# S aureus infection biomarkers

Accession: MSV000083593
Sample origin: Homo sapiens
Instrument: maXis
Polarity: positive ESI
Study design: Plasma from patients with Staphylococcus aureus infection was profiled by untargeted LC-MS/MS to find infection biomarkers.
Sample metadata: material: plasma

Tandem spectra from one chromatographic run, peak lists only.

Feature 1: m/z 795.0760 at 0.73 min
174.055 (161), 209.043 (52), 644.013 (999), 645.015 (224)

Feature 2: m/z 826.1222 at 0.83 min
146.059 (35), 188.071 (378), 189.073 (66), 205.099 (74), 540.007 (27), 622.029 (999), 623.030 (112)

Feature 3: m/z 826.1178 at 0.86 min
146.059 (33), 188.070 (445), 189.072 (43), 203.052 (24), 205.097 (100), 540.003 (29), 622.029 (999), 623.035 (130)

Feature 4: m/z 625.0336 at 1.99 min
331.953 (25), 351.957 (22), 393.972 (41), 413.977 (34), 455.985 (28), 475.992 (28), 477.989 (59), 540.005 (159), 541.010 (46), 558.015 (49), 622.027 (999), 623.031 (319)

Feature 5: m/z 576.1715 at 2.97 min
99.094 (183), 106.065 (267), 147.096 (129), 175.090 (221), 216.067 (232), 268.140 (234), 294.118 (999), 295.125 (397), 307.109 (264), 324.136 (282), 349.113 (266), 350.110 (137), 372.099 (626), 373.107 (182), 389.112 (170), 410.216 (987), 411.221 (297), 430.145 (165)

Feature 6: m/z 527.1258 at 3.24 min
106.064 (100), 160.042 (205), 173.075 (109), 189.072 (107), 201.062 (93), 218.089 (317), 259.066 (110), 271.133 (131), 297.108 (120), 298.114 (187), 304.117 (120), 315.083 (78), 315.122 (268), 316.118 (90), 332.061 (92), 350.118 (413), 374.076 (76), 525.286 (999)

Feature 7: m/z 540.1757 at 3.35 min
106.065 (999), 160.043 (504), 173.072 (288), 178.086 (440), 200.036 (305), 201.065 (516), 206.083 (238), 213.066 (160), 223.108 (258), 233.093 (162), 241.062 (136), 249.089 (194), 259.071 (509), 264.097 (345), 287.087 (122), 333.089 (846), 334.094 (193), 382.141 (106)

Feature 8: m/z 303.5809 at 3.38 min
97.991 (98), 106.065 (322), 114.037 (999), 115.087 (164), 153.033 (167), 160.042 (768), 162.043 (105), 171.044 (201), 180.036 (121), 188.070 (132), 189.054 (533), 199.040 (185), 207.065 (365), 217.050 (284), 226.038 (116), 229.026 (93), 247.041 (113), 265.050 (195)

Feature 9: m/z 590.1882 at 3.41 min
106.064 (248), 160.043 (131), 178.087 (106), 259.071 (114), 270.121 (151), 271.069 (183), 315.141 (184), 333.089 (169), 349.118 (138), 352.126 (999), 353.126 (163), 387.163 (201), 403.129 (128), 430.103 (857), 431.106 (178), 436.193 (121), 468.220 (549), 469.223 (156)

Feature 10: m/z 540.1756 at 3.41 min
106.065 (999), 107.068 (160), 160.042 (469), 173.072 (375), 178.086 (503), 200.039 (223), 201.064 (497), 206.081 (288), 213.066 (244), 217.060 (164), 223.107 (268), 249.090 (190), 259.072 (526), 264.095 (331), 287.089 (168), 333.090 (818), 334.095 (194), 365.115 (265)

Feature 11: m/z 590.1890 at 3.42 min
106.065 (207), 160.043 (111), 165.063 (106), 210.056 (126), 216.067 (98), 270.120 (147), 271.070 (230), 315.143 (172), 333.091 (141), 349.119 (102), 352.126 (999), 353.126 (194), 387.163 (195), 430.104 (810), 431.102 (154), 436.194 (109), 468.221 (480), 469.224 (148)

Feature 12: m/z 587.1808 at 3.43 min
106.066 (460), 160.043 (189), 223.108 (172), 270.124 (167), 271.068 (163), 279.068 (179), 315.145 (147), 333.090 (245), 349.117 (216), 352.127 (999), 371.101 (143), 382.144 (125), 387.166 (141), 389.116 (162), 403.128 (201), 430.102 (731), 436.192 (134), 468.220 (491)

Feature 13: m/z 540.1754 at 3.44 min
106.065 (999), 143.082 (215), 160.043 (560), 173.071 (348), 178.087 (368), 200.040 (203), 201.065 (308), 206.080 (313), 223.109 (146), 233.090 (167), 247.073 (180), 249.088 (151), 259.074 (597), 264.097 (228), 285.121 (149), 287.084 (159), 333.089 (891), 334.096 (155)

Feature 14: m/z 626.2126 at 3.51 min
99.091 (106), 106.064 (525), 143.080 (109), 160.043 (258), 173.071 (70), 201.064 (211), 236.091 (117), 248.136 (128), 259.070 (139), 264.082 (156), 281.112 (129), 333.090 (339), 541.008 (69), 542.011 (57), 559.016 (57), 622.026 (76), 623.032 (999), 624.031 (391)

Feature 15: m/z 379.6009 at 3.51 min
114.037 (212), 115.050 (129), 118.065 (73), 120.010 (64), 122.027 (98), 132.044 (182), 143.081 (999), 144.083 (68), 151.984 (121), 160.043 (293), 161.071 (57), 173.071 (71), 201.065 (95), 207.075 (70), 213.066 (74), 241.031 (65), 259.072 (82), 274.067 (74)

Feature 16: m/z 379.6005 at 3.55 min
114.037 (215), 118.068 (105), 120.011 (218), 122.028 (83), 132.044 (134), 143.082 (999), 144.084 (85), 160.042 (231), 173.070 (112), 189.064 (71), 201.062 (127), 207.076 (166), 259.082 (128), 274.067 (100), 287.087 (86), 313.187 (71), 333.093 (80), 337.203 (84)

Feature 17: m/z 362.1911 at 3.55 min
107.074 (837), 120.052 (837), 122.062 (697), 123.079 (875), 130.064 (643), 180.011 (666), 181.027 (852), 207.048 (620), 208.055 (999), 217.052 (813), 237.072 (712), 241.079 (643), 249.169 (620), 253.080 (682), 273.120 (635), 274.106 (682), 289.154 (666), 301.162 (674)

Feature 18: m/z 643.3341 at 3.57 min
129.102 (43), 146.066 (28), 160.048 (22), 201.084 (21), 215.139 (22), 298.137 (22), 343.216 (22), 598.993 (24), 602.025 (27), 625.338 (28), 643.331 (999)

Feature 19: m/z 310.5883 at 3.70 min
106.066 (72), 114.038 (184), 115.054 (177), 117.057 (49), 130.065 (77), 132.081 (358), 133.086 (80), 143.081 (195), 147.093 (73), 160.044 (114), 181.027 (249), 189.055 (157), 199.039 (796), 207.063 (96), 217.050 (999), 218.052 (162), 235.057 (81), 242.051 (67)

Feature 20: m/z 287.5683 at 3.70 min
85.031 (137), 115.054 (148), 117.056 (149), 130.063 (94), 132.080 (214), 143.081 (237), 144.100 (121), 181.030 (255), 183.042 (79), 189.056 (100), 199.038 (863), 200.042 (128), 207.066 (80), 217.051 (999), 218.050 (184), 219.065 (79), 226.040 (113), 227.131 (107)

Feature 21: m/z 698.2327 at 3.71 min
116.072 (45), 132.043 (76), 143.081 (999), 144.084 (57), 160.043 (648), 201.066 (140), 259.073 (144), 274.120 (140), 287.084 (55), 305.096 (66), 333.090 (737), 334.094 (166), 335.086 (48), 350.116 (67), 361.103 (55), 376.096 (344), 377.094 (59), 538.143 (149)

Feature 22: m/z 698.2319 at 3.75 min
132.042 (85), 143.081 (999), 144.084 (53), 160.043 (729), 173.070 (49), 201.066 (159), 217.062 (69), 259.072 (120), 274.119 (98), 287.083 (47), 333.089 (628), 334.093 (102), 350.116 (54), 376.097 (280), 377.099 (52), 379.113 (57), 538.147 (192), 539.153 (71)

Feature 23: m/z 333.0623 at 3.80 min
198.080 (104), 199.126 (126), 210.091 (168), 212.094 (155), 213.102 (188), 226.073 (562), 227.080 (104), 227.116 (119), 229.097 (213), 238.087 (129), 240.091 (273), 241.097 (999), 242.106 (170), 255.112 (584), 256.116 (150), 257.127 (99), 283.104 (258), 333.063 (361)

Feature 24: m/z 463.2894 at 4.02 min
158.114 (51), 160.046 (126), 173.111 (47), 243.039 (98), 253.079 (49), 255.116 (52), 288.163 (82), 330.088 (51), 371.091 (62), 461.278 (70), 463.292 (999)

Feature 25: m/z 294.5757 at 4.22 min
114.039 (145), 115.046 (85), 130.064 (68), 143.083 (603), 144.087 (83), 160.041 (96), 172.006 (62), 173.072 (101), 178.087 (54), 181.028 (296), 190.022 (87), 199.036 (557), 200.044 (111), 208.024 (88), 217.050 (999), 218.054 (60), 226.040 (109), 235.064 (93)

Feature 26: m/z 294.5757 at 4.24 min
114.038 (71), 115.050 (167), 118.067 (65), 119.071 (51), 130.067 (58), 143.080 (561), 144.086 (58), 146.060 (73), 160.044 (73), 173.073 (52), 181.028 (178), 189.053 (86), 199.040 (443), 200.041 (77), 208.025 (50), 217.049 (999), 227.039 (54), 235.064 (99)

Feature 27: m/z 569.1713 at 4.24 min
106.065 (170), 143.081 (897), 160.042 (858), 162.052 (157), 165.064 (692), 171.062 (319), 199.040 (143), 217.050 (294), 259.070 (151), 296.072 (197), 312.089 (213), 314.086 (161), 333.093 (165), 338.066 (253), 341.113 (255), 352.125 (999), 358.072 (155), 430.106 (561)

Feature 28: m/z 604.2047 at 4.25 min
165.063 (74), 197.090 (70), 223.069 (185), 245.090 (64), 326.145 (122), 328.126 (196), 352.120 (44), 373.146 (312), 374.150 (46), 445.168 (348), 446.172 (100), 494.200 (147), 495.209 (44), 526.226 (999), 527.229 (301), 528.230 (40), 560.211 (77), 604.205 (187)

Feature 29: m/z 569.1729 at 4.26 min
115.085 (130), 143.082 (247), 160.041 (504), 165.066 (674), 178.091 (149), 199.041 (126), 203.086 (112), 210.049 (139), 217.056 (180), 259.072 (209), 287.076 (101), 298.082 (135), 312.089 (102), 333.090 (328), 334.094 (118), 341.114 (107), 352.127 (999), 430.100 (859)

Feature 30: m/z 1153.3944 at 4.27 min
165.064 (96), 373.146 (45), 445.170 (85), 526.227 (356), 527.227 (123), 560.208 (31), 604.204 (999), 605.208 (250), 606.205 (76)

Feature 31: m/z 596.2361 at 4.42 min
106.065 (999), 115.087 (124), 160.045 (182), 172.098 (321), 178.084 (172), 189.122 (182), 201.065 (328), 206.080 (261), 215.102 (942), 217.064 (150), 223.109 (199), 249.091 (133), 259.071 (291), 320.162 (170), 333.089 (556), 334.093 (173), 365.119 (145), 382.147 (126)

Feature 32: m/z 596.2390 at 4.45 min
106.065 (999), 160.043 (420), 172.098 (239), 173.072 (150), 178.086 (206), 189.123 (216), 201.069 (315), 201.084 (287), 206.081 (258), 215.102 (592), 217.065 (134), 223.109 (194), 259.072 (414), 306.142 (136), 320.160 (241), 333.090 (567), 334.095 (176), 382.141 (136)

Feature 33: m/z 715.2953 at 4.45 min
325.122 (26), 337.115 (999), 338.088 (30), 338.119 (219), 339.125 (26), 369.143 (540), 370.144 (118)

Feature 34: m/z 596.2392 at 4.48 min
106.065 (999), 158.082 (132), 159.078 (133), 160.042 (251), 172.097 (85), 178.086 (146), 189.124 (81), 192.102 (107), 201.068 (274), 201.087 (289), 215.103 (240), 217.065 (113), 237.122 (103), 259.071 (287), 306.145 (106), 320.161 (108), 333.091 (525), 334.092 (89)

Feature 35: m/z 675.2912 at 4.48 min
145.107 (40), 165.093 (40), 215.125 (41), 238.092 (47), 246.143 (66), 317.194 (31), 337.121 (34), 425.223 (70), 453.256 (40), 465.277 (50), 471.214 (34), 499.257 (999), 500.260 (412), 501.257 (34), 501.283 (63), 536.236 (41), 673.263 (43), 675.288 (380)

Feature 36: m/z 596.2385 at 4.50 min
106.065 (999), 158.082 (147), 160.043 (272), 178.087 (128), 192.103 (250), 200.038 (116), 201.069 (296), 201.086 (348), 215.103 (376), 217.066 (120), 220.098 (112), 223.108 (128), 237.123 (132), 259.072 (264), 306.147 (171), 320.162 (153), 333.089 (660), 334.097 (134)

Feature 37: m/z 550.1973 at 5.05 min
104.108 (258), 125.001 (50), 132.038 (51), 143.082 (209), 157.100 (65), 160.043 (239), 162.032 (62), 178.091 (70), 184.074 (999), 215.180 (85), 232.983 (55), 259.070 (58), 299.146 (53), 333.087 (135), 415.311 (55), 454.295 (246), 455.302 (51), 547.347 (131)

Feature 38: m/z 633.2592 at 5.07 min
129.095 (66), 190.084 (124), 205.098 (74), 229.100 (63), 255.108 (140), 281.126 (64), 286.131 (72), 299.139 (999), 300.139 (164), 301.124 (163), 313.113 (61), 315.140 (74), 327.143 (100), 345.151 (85), 429.158 (76), 454.292 (66), 455.291 (88), 633.256 (201)

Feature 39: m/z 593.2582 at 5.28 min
180.102 (193), 214.172 (59), 229.965 (162), 247.973 (105), 415.272 (71), 416.263 (60), 438.302 (154), 454.269 (435), 455.280 (113), 472.275 (999), 473.278 (301), 474.276 (59), 490.231 (59), 490.283 (175), 491.286 (93), 552.235 (191), 553.236 (168), 570.239 (151)

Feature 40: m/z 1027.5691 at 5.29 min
164.923 (118), 185.130 (65), 235.109 (102), 245.076 (70), 315.137 (73), 341.288 (92), 414.296 (120), 416.320 (999), 417.324 (270), 432.307 (92), 434.326 (118), 438.308 (61), 464.279 (163), 472.302 (275), 473.307 (69), 482.302 (72), 608.217 (93), 867.662 (100)

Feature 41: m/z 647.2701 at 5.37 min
190.089 (119), 233.098 (65), 255.110 (88), 271.107 (86), 299.138 (999), 300.142 (241), 301.120 (66), 301.154 (94), 315.094 (59), 317.117 (84), 326.132 (69), 327.130 (67), 331.127 (62), 359.166 (74), 441.165 (88), 443.181 (98), 468.306 (109), 526.258 (64)

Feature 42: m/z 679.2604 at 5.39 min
120.082 (149), 132.079 (81), 162.086 (83), 188.069 (255), 205.094 (122), 207.113 (141), 233.095 (193), 269.095 (111), 269.129 (153), 297.090 (87), 297.123 (164), 301.120 (102), 301.158 (201), 315.100 (348), 329.115 (258), 329.150 (999), 330.153 (202), 439.152 (132)

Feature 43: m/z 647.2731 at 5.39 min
190.086 (101), 227.081 (68), 255.111 (75), 269.091 (51), 271.108 (50), 299.101 (97), 299.138 (999), 300.143 (157), 301.108 (44), 301.144 (55), 315.135 (48), 327.139 (61), 331.132 (40), 359.160 (763), 360.166 (153), 381.142 (43), 441.167 (207), 443.182 (41)

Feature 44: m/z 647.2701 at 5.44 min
271.109 (43), 285.122 (61), 286.130 (48), 299.091 (52), 299.142 (999), 300.142 (141), 301.121 (75), 313.152 (73), 315.112 (41), 326.125 (60), 327.132 (80), 329.150 (48), 384.170 (41), 441.166 (107), 442.173 (40), 443.181 (107), 444.172 (43), 647.264 (84)

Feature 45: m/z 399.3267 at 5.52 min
95.083 (463), 107.050 (572), 107.086 (999), 109.102 (624), 113.960 (427), 135.116 (886), 147.120 (693), 149.061 (467), 149.126 (483), 161.136 (580), 175.113 (536), 184.074 (435), 205.125 (487), 215.176 (572), 219.175 (463), 220.181 (431), 267.125 (604), 337.201 (709)

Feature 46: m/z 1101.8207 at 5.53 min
120.081 (560), 129.103 (211), 136.076 (639), 141.067 (158), 147.077 (298), 219.150 (176), 230.116 (158), 248.126 (618), 270.144 (402), 287.136 (195), 365.182 (177), 377.186 (156), 398.207 (210), 399.210 (259), 416.217 (999), 440.213 (429), 511.252 (150), 526.260 (212)

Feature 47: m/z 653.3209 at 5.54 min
209.125 (147), 257.131 (113), 301.155 (999), 302.155 (196), 303.139 (124), 315.170 (207), 316.179 (123), 328.142 (202), 329.153 (212), 385.179 (171), 413.169 (181), 427.194 (121), 443.181 (988), 444.188 (299), 445.197 (776), 446.203 (118), 530.250 (376), 653.314 (242)

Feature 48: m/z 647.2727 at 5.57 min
190.087 (85), 205.098 (62), 255.113 (89), 271.145 (39), 273.124 (32), 285.124 (56), 286.132 (47), 299.140 (999), 300.143 (211), 301.120 (96), 327.135 (88), 329.150 (49), 331.131 (37), 413.173 (47), 441.167 (136), 442.169 (40), 443.183 (108), 647.273 (277)

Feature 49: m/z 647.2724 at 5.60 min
190.087 (57), 205.098 (65), 255.114 (101), 271.110 (34), 283.108 (32), 286.132 (60), 299.140 (999), 300.144 (202), 301.120 (80), 301.149 (42), 327.135 (105), 329.150 (51), 331.128 (30), 413.171 (40), 441.167 (108), 442.170 (34), 443.181 (113), 647.273 (190)

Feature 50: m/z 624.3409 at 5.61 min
177.092 (22), 393.973 (30), 413.977 (29), 415.972 (29), 455.988 (32), 475.995 (42), 477.989 (65), 540.007 (154), 541.008 (25), 558.018 (49), 622.031 (999)

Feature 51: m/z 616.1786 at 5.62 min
184.074 (20), 232.976 (30), 253.140 (18), 255.102 (16), 283.235 (15), 300.169 (16), 495.218 (32), 498.148 (42), 499.167 (22), 555.163 (48), 556.174 (21), 557.019 (18), 557.165 (517), 558.081 (22), 558.171 (138), 559.174 (29), 614.178 (76), 616.177 (999)

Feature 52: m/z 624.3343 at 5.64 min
393.972 (43), 413.980 (20), 455.990 (32), 475.997 (43), 477.994 (65), 540.007 (158), 541.009 (25), 558.017 (53), 622.031 (999)

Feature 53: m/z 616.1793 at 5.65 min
135.122 (18), 195.019 (14), 222.878 (16), 232.973 (17), 239.113 (13), 299.144 (15), 313.161 (22), 314.166 (24), 498.148 (33), 543.144 (18), 555.164 (33), 557.071 (18), 557.165 (549), 558.170 (169), 559.169 (45), 601.153 (18), 614.185 (49), 616.179 (999)

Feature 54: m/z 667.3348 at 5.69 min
115.039 (101), 129.107 (105), 147.045 (91), 209.131 (167), 302.158 (140), 303.166 (102), 315.173 (172), 345.178 (108), 385.178 (323), 427.188 (217), 428.189 (85), 457.196 (69), 459.213 (999), 460.215 (379), 616.170 (111), 622.021 (190), 664.434 (85), 665.454 (90)

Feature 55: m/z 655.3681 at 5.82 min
165.090 (199), 166.096 (28), 167.068 (28), 169.129 (41), 205.125 (37), 216.105 (23), 255.217 (57), 337.164 (219), 338.164 (103), 339.180 (999), 340.180 (238), 341.162 (25), 341.193 (48), 423.336 (36), 425.341 (45), 441.324 (27), 559.365 (25), 616.193 (29)

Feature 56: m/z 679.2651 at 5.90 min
184.074 (119), 187.081 (90), 188.072 (297), 205.100 (173), 207.114 (86), 215.082 (86), 232.086 (117), 233.093 (244), 255.114 (113), 269.132 (123), 301.152 (120), 313.161 (150), 315.098 (475), 329.149 (999), 330.157 (155), 333.111 (84), 543.225 (102), 544.212 (90)

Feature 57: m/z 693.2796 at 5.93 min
115.037 (75), 161.077 (85), 184.074 (94), 187.090 (90), 188.071 (238), 233.093 (87), 269.094 (79), 269.131 (89), 286.143 (58), 297.089 (114), 297.123 (105), 301.130 (66), 301.157 (152), 329.114 (505), 329.151 (999), 330.119 (117), 330.153 (95), 471.183 (59)

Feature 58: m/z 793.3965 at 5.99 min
120.081 (50), 138.062 (48), 178.097 (48), 184.073 (535), 195.051 (45), 199.020 (195), 200.023 (74), 207.112 (61), 217.031 (602), 218.040 (44), 423.313 (52), 441.272 (56), 441.333 (999), 442.338 (325), 599.357 (158), 617.363 (546), 618.368 (228), 793.400 (214)

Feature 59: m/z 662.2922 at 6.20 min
190.087 (69), 205.098 (46), 255.115 (137), 283.109 (46), 299.140 (36), 300.148 (61), 301.155 (37), 313.156 (999), 314.159 (214), 315.136 (82), 329.152 (42), 340.142 (42), 341.150 (91), 427.187 (46), 455.185 (115), 456.188 (38), 457.198 (107), 662.293 (93)

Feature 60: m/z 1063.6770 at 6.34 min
104.108 (203), 184.074 (428), 185.077 (20), 502.331 (52), 520.342 (999), 521.346 (254), 522.348 (42), 526.331 (44), 542.324 (44), 544.342 (945), 545.346 (260), 546.349 (45), 1063.677 (230)
